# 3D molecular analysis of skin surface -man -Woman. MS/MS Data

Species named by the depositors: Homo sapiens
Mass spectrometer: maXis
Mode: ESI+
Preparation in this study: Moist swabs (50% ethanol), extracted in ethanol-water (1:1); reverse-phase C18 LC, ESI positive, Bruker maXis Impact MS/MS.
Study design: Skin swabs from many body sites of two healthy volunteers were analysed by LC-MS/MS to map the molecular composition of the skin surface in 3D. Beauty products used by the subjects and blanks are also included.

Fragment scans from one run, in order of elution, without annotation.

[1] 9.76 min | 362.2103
strong (>30%): 226.9527
medium (5-30%): 140.0772 158.9602 162.0107 223.9231 227.9543 228.9503 292.9132 318.8686 360.1088

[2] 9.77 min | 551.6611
strong (>30%): 298.3476 299.3465
medium (5-30%): 158.9631 188.1060 264.9217 265.9644 296.3327 463.1425 503.2463 515.8765

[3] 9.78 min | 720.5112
strong (>30%): 226.9503 687.4835 687.9852 718.5576
medium (5-30%): 465.2174 583.8775 688.4792 689.4902 717.5603 718.8143

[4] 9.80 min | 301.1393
strong (>30%): 252.8779 299.1107 299.1403
medium (5-30%): 171.0248 229.0224

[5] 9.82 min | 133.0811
strong (>30%): 103.9587 104.0460 106.0642 107.0736 117.0424 118.0516 120.0848 121.0856 121.9627 131.1638

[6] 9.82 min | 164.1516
strong (>30%): 146.0966 148.1113 149.1180 162.0891 162.1274
medium (5-30%): 87.8983 120.0802 132.0747 135.1025 147.1115

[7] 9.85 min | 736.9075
strong (>30%): 226.9507 430.9164 734.0403
medium (5-30%): 567.8939 686.4907 689.0581 690.4638 690.5370 691.1437 702.9669

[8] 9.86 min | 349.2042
strong (>30%): 265.9493 269.8313 279.1239 282.9532 346.0106 347.1620

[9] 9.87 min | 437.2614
strong (>30%): 173.0815 212.2032 227.1203 236.1046 252.8717 270.9863 296.2257 299.0922 372.0972 435.2258

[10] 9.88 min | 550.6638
strong (>30%): 296.3295 298.3454 299.3489
medium (5-30%): 216.9189 226.9559 300.3459 348.9926 395.4866 463.2536 547.3564

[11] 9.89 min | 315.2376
strong (>30%): 238.9872 277.2155 289.9070 294.0720 313.2144 313.3777
medium (5-30%): 239.0826

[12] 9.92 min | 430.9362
strong (>30%): 226.9510
medium (5-30%): 158.9634 159.9706 227.9546 294.9392 296.9897 311.2932 362.9267 429.2784 429.3090

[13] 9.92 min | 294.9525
strong (>30%): 158.9633 160.1325 226.9508 293.2428
medium (5-30%): 124.1058 142.1192 160.9687 227.9516 293.1582
weak (<5%): 147.0670

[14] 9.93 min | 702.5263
strong (>30%): 226.9501 566.8853
medium (5-30%): 294.9360 430.9140 498.9047 567.8886 634.8755 669.5067 670.0096 670.5186

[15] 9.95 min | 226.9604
strong (>30%): 90.9726 158.9636
medium (5-30%): 151.1468 159.9710 167.1416 183.1131 208.1679 225.0444 225.1041 225.1412

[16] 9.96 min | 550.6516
strong (>30%): 298.3477 299.3513
medium (5-30%): 184.1026 214.1385 227.8230 297.3287 300.3639 451.3747 483.2692 548.8318

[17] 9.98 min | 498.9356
strong (>30%): 226.9513
medium (5-30%): 158.9610 294.9364 304.1376 362.9252 363.0033 364.9317 458.9557 475.4055 489.4163

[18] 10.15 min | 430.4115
strong (>30%): 226.9500 311.2942 312.2935
medium (5-30%): 158.9658 228.9563 387.2561 391.1068 410.4246 427.3281 428.3611

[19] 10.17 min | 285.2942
strong (>30%): 103.0699 125.0986 125.1342 173.1495 205.1810 243.2310 243.2514 244.2388 247.2426 266.2640

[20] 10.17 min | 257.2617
strong (>30%): 97.0692 103.0770 117.0930 125.1276 149.1289 159.1350 163.1446 194.1465 215.0269 255.1866

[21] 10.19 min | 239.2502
strong (>30%): 109.0988 115.0491 115.9640 117.9571 137.1350 139.1483 156.9879 185.1348 189.0266 219.2018

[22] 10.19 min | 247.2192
strong (>30%): 95.0856 104.0520 123.0793 128.0670 157.0994 161.1324 229.1976 229.2338 231.2096 245.0946

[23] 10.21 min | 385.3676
strong (>30%): 109.0980 159.1160 175.0397 217.1956 243.0833 259.2434 283.1571 341.6970 367.3357 383.3230

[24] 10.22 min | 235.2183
strong (>30%): 98.1031 121.0984 133.1025 153.1245 178.1598 191.1805 196.9539 198.0921 202.1171 217.1942

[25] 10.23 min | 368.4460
strong (>30%): 106.0895 113.0597 211.0481 233.2543 243.2105 268.2677 285.1394 286.2869 335.2702 345.2282

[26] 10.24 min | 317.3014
strong (>30%): 299.2737
medium (5-30%): 129.0529 163.1445 203.1754 205.1922 217.1931 231.2044 235.2092 243.2128 300.2787

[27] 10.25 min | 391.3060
strong (>30%): 149.0230
medium (5-30%): 121.0299 133.0874 168.0348 179.1811 195.1228 236.1409 279.1578 389.2666 389.3082

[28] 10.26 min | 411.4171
strong (>30%): 111.0821 113.0579 203.1877 231.2075 233.2301 245.2284 329.3409 369.3687 394.3552 409.3806

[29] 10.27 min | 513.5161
strong (>30%): 255.2319
medium (5-30%): 111.0800 133.0964 233.1843 256.2367 276.2751 329.3021 370.3445 383.3028 511.3289

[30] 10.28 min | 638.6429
strong (>30%): 283.2671 311.2925 312.2925 454.3799
medium (5-30%): 284.2647 353.3065 398.3684 479.3392 618.3884 636.6017

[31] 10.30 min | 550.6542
strong (>30%): 298.3441
medium (5-30%): 269.2302 295.2333 297.3313 299.3571 441.3185 473.3508 531.5169 548.2201 548.6069

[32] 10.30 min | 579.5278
strong (>30%): 298.3493 325.3176 332.1939 337.2759 352.3574 405.3289 576.4792 576.9166 577.3637 577.4733

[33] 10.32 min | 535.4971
strong (>30%): 237.2187 283.0435 284.3304 299.3605 335.2508 532.3612 532.8663 533.2798 533.3809 533.4156

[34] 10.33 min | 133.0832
strong (>30%): 104.0521 118.0503

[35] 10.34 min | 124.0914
strong (>30%): 122.0935
medium (5-30%): 106.0672 120.0803

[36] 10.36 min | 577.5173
strong (>30%): 298.3432 340.3313 508.4745 537.3925 574.3831 574.5309 575.4136 575.4805 575.5234 575.6571

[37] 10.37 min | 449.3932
strong (>30%): 361.1258 381.3066 383.1951 418.3966 447.3423 447.3791
medium (5-30%): 382.2336 445.4127

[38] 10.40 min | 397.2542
strong (>30%): 329.2436
medium (5-30%): 201.1259 224.0722 240.0993 296.3014 311.3007 321.2468 330.2425 382.3968 395.3369

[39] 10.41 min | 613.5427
strong (>30%): 329.2420
medium (5-30%): 256.1352 283.2655 311.2965 355.2585 467.3619 549.4889 610.5671 611.5802 611.6885

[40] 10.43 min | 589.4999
strong (>30%): 153.0461 235.1306 285.0628 297.2201 301.2437 302.2100 330.2570 555.3535 570.3315 587.3399

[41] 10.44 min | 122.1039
strong (>30%): 106.0657 120.0760

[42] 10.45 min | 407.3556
strong (>30%): 405.3291
medium (5-30%): 178.1920 339.2818 343.2221 389.1262 405.2612

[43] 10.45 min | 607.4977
strong (>30%): 283.2641 301.2126 440.3956 573.8483 605.4183 605.4979
medium (5-30%): 311.2893 349.3128 354.3551 437.1862

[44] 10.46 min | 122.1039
strong (>30%): 84.9516
medium (5-30%): 108.9639

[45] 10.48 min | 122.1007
strong (>30%): 106.0631 109.0471
medium (5-30%): 107.0738

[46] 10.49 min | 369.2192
strong (>30%): 259.2466 301.2153 302.2085 329.2508 330.2901
medium (5-30%): 105.0697 185.0056 301.1440 301.2580 330.2377

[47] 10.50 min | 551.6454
strong (>30%): 299.1859 329.2567 346.3448 355.2590 397.2864 420.6916 483.3702 548.4967 549.3312 549.4191

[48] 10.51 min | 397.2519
strong (>30%): 214.2521 311.3010 321.2292 327.2229 329.2434 330.2485 332.2672 337.3498 338.4031 395.3372

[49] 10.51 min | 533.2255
strong (>30%): 401.2939 465.2225 531.2980
medium (5-30%): 275.1990 397.2266 432.3583 443.1523 463.4089 469.3302 530.4223

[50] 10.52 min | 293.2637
strong (>30%): 157.9815 158.9657 160.1296
medium (5-30%): 153.1151 161.0727

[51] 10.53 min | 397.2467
strong (>30%): 311.3104 329.2424
medium (5-30%): 223.0308 266.0858 296.2773 328.2350 330.2427 335.2366 394.2060 395.2829

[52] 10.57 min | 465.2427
strong (>30%): 158.9633 278.1909 328.2388 329.2413 370.8666 395.2182 398.2170 398.2436 431.2863 463.3015

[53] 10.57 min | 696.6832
strong (>30%): 311.2933 312.3000
medium (5-30%): 309.2812 397.2104 441.2923 560.4952 563.4810 580.3733 631.5566 693.5510

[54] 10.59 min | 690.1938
strong (>30%): 399.3159 405.1622 433.3773 461.2747 515.3405 687.4123 687.4995 687.6041 687.9908 688.5071

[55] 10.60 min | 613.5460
strong (>30%): 327.2293 329.2440 610.5756 611.5826
medium (5-30%): 192.0102 283.2653 325.2077 327.2778 328.9935 397.1718

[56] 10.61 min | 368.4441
strong (>30%): 233.1521 283.2643 299.1622 299.1952 301.2127 302.2198 329.2444 330.2542 354.3674
medium (5-30%): 195.9927

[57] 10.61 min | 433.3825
strong (>30%): 301.2138 311.3073 364.2832 369.1490 391.3207 395.2904 430.3888 431.3561 431.3848 431.4196

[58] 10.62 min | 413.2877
strong (>30%): 135.0021 189.0135 329.2420 330.2393 369.3778 396.4221 397.4211 411.2118 411.2971 411.3297

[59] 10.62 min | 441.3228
strong (>30%): 184.8864 311.2933 377.3401 423.3238 438.5276 439.4156 439.5090
medium (5-30%): 377.4329 438.2818

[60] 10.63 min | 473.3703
strong (>30%): 211.0979 329.2384 405.3339 407.3554 408.9513 414.0654 470.3611 471.3066 471.3648
medium (5-30%): 413.9075

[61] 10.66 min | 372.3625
strong (>30%): 302.2154 303.1961 329.2421
medium (5-30%): 138.1301 217.1959 234.1503 330.2405 369.2607 369.4213 370.4297

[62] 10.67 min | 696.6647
strong (>30%): 311.2949
medium (5-30%): 276.0855 311.2524 312.2990 313.3007 387.2496 441.2920 497.3700 661.4631 693.4724

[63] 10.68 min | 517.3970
strong (>30%): 287.1981 289.1539 301.2107 377.2759 449.3772 451.3047 452.1633 514.3577 515.2696 515.4594

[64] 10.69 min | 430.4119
strong (>30%): 311.2890 363.2859 364.2992 428.2400 428.3141 428.4654
medium (5-30%): 208.0798 226.9538 359.2505 427.3264

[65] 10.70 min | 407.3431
strong (>30%): 283.2630 339.1589 339.2835 343.2460 345.2248 362.2740 369.3486 405.2633 405.2914 405.3336

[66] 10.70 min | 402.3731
strong (>30%): 283.2636 284.2696 311.2957 399.2987 400.3814
medium (5-30%): 139.0695 265.9574 332.2468 335.2129 400.2558

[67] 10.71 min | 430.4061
strong (>30%): 120.1029 311.2979
medium (5-30%): 170.9506 189.0856 226.9450 253.9409 277.2077 314.3001 369.1998 371.1484

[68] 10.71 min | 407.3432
strong (>30%): 113.0547 284.2654 340.2741 405.3344
medium (5-30%): 339.2692 391.3337 402.3568 405.2317

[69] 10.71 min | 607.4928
strong (>30%): 111.0767 243.9547 283.2597 284.2654 299.1959 301.2143 325.2099 327.2292 605.4177 605.4609

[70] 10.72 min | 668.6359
strong (>30%): 283.2599 311.2927 666.6451
medium (5-30%): 173.8453 284.2639 294.9483 311.3299 312.2951 665.2304 665.5024

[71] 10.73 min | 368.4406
strong (>30%): 301.2130 329.2437
medium (5-30%): 217.1906 262.9844 268.2573 299.1912 302.2141 303.2039 314.1314 330.2453

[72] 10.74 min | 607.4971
strong (>30%): 255.2272 311.2984 329.2355 330.2440 356.3534 393.2932 457.3283 576.9027 605.4160 605.4639

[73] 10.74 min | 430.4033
strong (>30%): 170.0208 207.0913 226.9520 300.2039 301.2114 311.2985 363.2869 410.4402 428.2958 428.3812

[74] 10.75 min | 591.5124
strong (>30%): 178.0847 317.2001 331.2367 524.4307 525.3379 556.8687 572.3907 589.4327 589.4902
medium (5-30%): 285.0650

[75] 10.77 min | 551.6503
strong (>30%): 127.1446 298.3472 299.3429 301.2117 398.2336 449.3556 466.5060 481.0797 549.4036 549.4630

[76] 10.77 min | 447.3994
strong (>30%): 133.0864 137.0943 381.2879 399.1156 399.9270 445.2945 445.3752
medium (5-30%): 314.7668 396.4013 400.2494

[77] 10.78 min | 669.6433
strong (>30%): 278.2497 283.2594 284.2646 285.2635 311.2964 413.2632 665.9972 666.6363 667.5406 667.6499

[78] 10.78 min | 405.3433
strong (>30%): 191.1331 273.1754 283.2545 311.2998 361.2353 402.3573 402.7820 403.2662 403.3333 403.3652

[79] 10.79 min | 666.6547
strong (>30%): 109.1022 283.2649 311.2943 664.6186
medium (5-30%): 162.9408 284.2720 309.2844 312.2956 356.3695 664.6509

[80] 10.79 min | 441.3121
strong (>30%): 307.2651 315.1841 371.1564 373.2770 401.2261 433.7240 438.2151 438.5193 439.2279 439.3280

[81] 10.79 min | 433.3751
strong (>30%): 133.0844 277.1560 311.2970 327.2264 367.2048 430.3876 431.3469
medium (5-30%): 226.9461 329.2488 363.1704

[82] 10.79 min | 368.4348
strong (>30%): 299.2024 301.2143 302.2227 329.2404
medium (5-30%): 184.0693 300.1945 301.2814 330.2424 332.2959 342.2313

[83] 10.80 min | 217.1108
strong (>30%): 169.0835

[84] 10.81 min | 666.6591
strong (>30%): 283.2676 307.2340 311.2899
medium (5-30%): 277.1430 285.2744 357.3509 463.2040 465.2404 561.1801 664.5416

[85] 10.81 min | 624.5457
strong (>30%): 127.1113 135.0359 297.2773 329.2346 437.3538 555.4302 561.4465 567.2961 622.4758 622.5903

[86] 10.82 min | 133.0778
strong (>30%): 133.0758
medium (5-30%): 90.0335 91.0408 117.0438 118.0497 121.0893 131.0564

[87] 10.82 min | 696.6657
strong (>30%): 185.0862 218.0812 295.1931 311.2940 312.2945 329.2337 329.2712 413.3418 532.3644 694.6439

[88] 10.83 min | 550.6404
strong (>30%): 298.3453 375.1216 548.6614
medium (5-30%): 226.2128 272.2035 285.0665 296.3292 481.2127 503.4409 548.3398

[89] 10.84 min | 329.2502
strong (>30%): 180.2270 259.0800 268.2574 269.2408 286.2852 289.3391 291.2851 327.2306 327.3426
medium (5-30%): 283.0444

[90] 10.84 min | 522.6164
strong (>30%): 135.0015 245.9902 270.3216 298.3427 298.3654 333.2369 396.3082 457.4034 516.0512 520.3724

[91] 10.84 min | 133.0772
strong (>30%): 133.0757
medium (5-30%): 104.0466 117.0552 118.0519

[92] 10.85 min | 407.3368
strong (>30%): 140.0345 299.2033 339.2682 346.3082 349.2861 405.1427 405.3311
medium (5-30%): 141.9269 163.1471 341.0885

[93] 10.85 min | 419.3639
strong (>30%): 274.1670 349.2880 353.2661 417.2307 417.3320
medium (5-30%): 217.1010 350.2816 416.3678 417.2592 417.4066

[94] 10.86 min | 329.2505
strong (>30%): 118.9703 177.1176 243.2328 261.1304 269.1752 286.2872 287.1936 312.3053 326.2057 327.2272

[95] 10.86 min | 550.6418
strong (>30%): 211.0541 277.2162 296.3275 298.3448 327.2235 345.2090 405.2946 465.2195 544.9576
medium (5-30%): 118.0886

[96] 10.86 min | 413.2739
strong (>30%): 301.1422 301.2130 329.2386 330.2576 343.2229 371.1723 396.4465 410.4826 411.2903 411.3453

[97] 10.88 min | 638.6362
strong (>30%): 283.2643 311.2922 635.4898
medium (5-30%): 284.2622 329.2495 382.2927 408.2160 534.4000 636.4782 636.5878

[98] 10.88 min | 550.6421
strong (>30%): 240.2597 277.2090 283.1982 295.2375 297.8176 298.3514 299.3614 370.3771 405.3346 420.3535

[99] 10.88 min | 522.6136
strong (>30%): 123.0392 127.1563 139.0706 216.0233 219.1521 271.3210 298.3550 519.4147 520.3220 520.3765

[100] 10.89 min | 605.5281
strong (>30%): 227.9546 329.2441 536.3331 592.3677 602.4103 603.3702 603.5071 605.5314
medium (5-30%): 325.0168 360.2039
